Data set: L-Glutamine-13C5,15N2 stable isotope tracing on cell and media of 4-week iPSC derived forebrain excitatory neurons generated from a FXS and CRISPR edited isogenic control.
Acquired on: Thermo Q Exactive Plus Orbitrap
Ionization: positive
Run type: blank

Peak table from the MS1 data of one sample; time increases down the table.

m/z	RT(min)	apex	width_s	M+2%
127.039	12.61	5.2e4	7	-
435.195	12.63	2.6e5	22	-
365.105	12.63	2.5e5	25	-
244.098	12.63	2.4e5	27	-
527.251	12.63	2.0e5	19	-
149.117	12.63	2.0e5	17	-
130.091	12.63	1.3e5	19	-
375.138	12.63	1.1e5	20	-
624.300	12.63	9.1e4	20	-
86.097	12.65	6.8e5	20	-
250.051	12.65	5.6e5	23	-
147.118	12.65	2.2e5	17	-
207.050	12.65	2.2e5	23	-
226.086	12.65	1.6e5	29	-
267.113	12.65	1.2e5	23	-
600.283	12.65	8.4e4	20	-
142.142	12.65	5.8e4	27	-
182.118	12.65	4.7e4	6	-
289.053	12.65	4.6e4	17	-
252.138	12.65	4.5e4	9	-
209.075	12.68	3.5e5	35	-
210.109	12.68	3.2e5	29	-
198.124	12.68	1.1e5	56	-
157.080	12.68	8.9e4	26	-
235.080	12.68	8.2e4	23	-
363.046	12.68	6.6e4	26	-
211.072	12.68	6.3e4	14	-
225.052	12.68	6.3e4	22	-
149.082	12.68	5.5e4	17	-
254.175	12.68	4.7e4	26	-
226.180	12.68	4.2e4	17	-
249.067	12.70	2.1e5	20	-
186.961	12.70	7.6e4	19	-
117.139	12.70	6.6e4	33	-
106.053	12.70	5.7e4	22	-
187.144	12.70	5.4e4	53	-
209.128	12.70	4.8e4	12	-
393.138	12.70	4.6e4	12	-
163.098	12.70	4.6e4	12	-
99.092	12.73	3.0e5	49	-
233.124	12.73	2.2e5	17	-
237.164	12.73	7.1e4	43	-
162.112	12.73	6.7e4	42	-
290.269	12.73	5.8e4	136	-
168.123	12.73	5.1e4	12	-
281.164	12.73	4.3e4	7	-
95.061	12.75	5.2e5	55	-
159.100	12.75	5.9e4	23	-
385.028	12.75	5.6e4	16	-
326.280	12.75	4.9e4	30	-
582.272	12.77	7.3e4	35	-
150.074	12.77	5.4e4	20	-
145.170	12.77	5.3e4	23	-
140.021	12.77	4.5e4	10	-
266.079	12.80	1.1e5	45	-
129.074	12.80	1.1e5	52	-
297.041	12.80	9.4e4	23	-
315.039	12.80	8.4e4	16	-
247.043	12.80	7.4e4	20	-
221.074	12.80	6.5e4	40	-
215.158	12.80	4.9e4	22	-
164.930	12.80	4.9e4	12	-
164.082	12.80	4.5e4	16	-
453.343	12.82	8.4e4	56	-
163.033	12.82	6.9e4	10	-
192.138	12.82	6.4e4	10	-
238.180	12.82	5.4e4	9	-
87.100	12.85	5.9e4	30	-
209.190	12.85	4.9e4	13	-
171.077	12.85	4.0e4	10	-
136.950	12.87	5.0e4	9	-
151.035	12.87	4.5e4	13	-
137.984	12.89	8.1e4	23	-
365.175	12.89	6.2e4	9	-
190.144	12.89	6.0e4	22	-
167.107	12.89	5.4e4	22	-
291.640	12.89	5.4e4	16	-
182.118	12.89	5.2e4	10	-
117.091	12.89	4.4e4	16	-
137.065	12.92	6.0e4	30	-
87.045	12.92	5.3e4	7	-
228.171	12.92	4.5e4	7	-
200.165	12.94	5.5e4	25	-
145.934	12.94	5.2e4	14	-
175.103	12.97	2.4e5	19	-
175.131	12.97	2.2e5	27	-
175.094	12.97	1.1e5	22	-
94.046	12.97	6.7e4	45	-
313.176	12.97	5.7e4	122	-
128.144	12.97	5.7e4	14	-
286.958	12.97	5.6e4	9	-
182.023	12.97	4.5e4	13	-
365.206	12.97	3.8e4	13	-
75.100	12.99	5.9e5	6	-
179.090	12.99	3.0e5	25	-
388.202	12.99	8.1e4	22	-
201.135	12.99	7.6e4	23	-
365.188	12.99	6.9e4	22	-
167.093	12.99	6.7e4	136	-
343.193	12.99	5.9e4	13	-
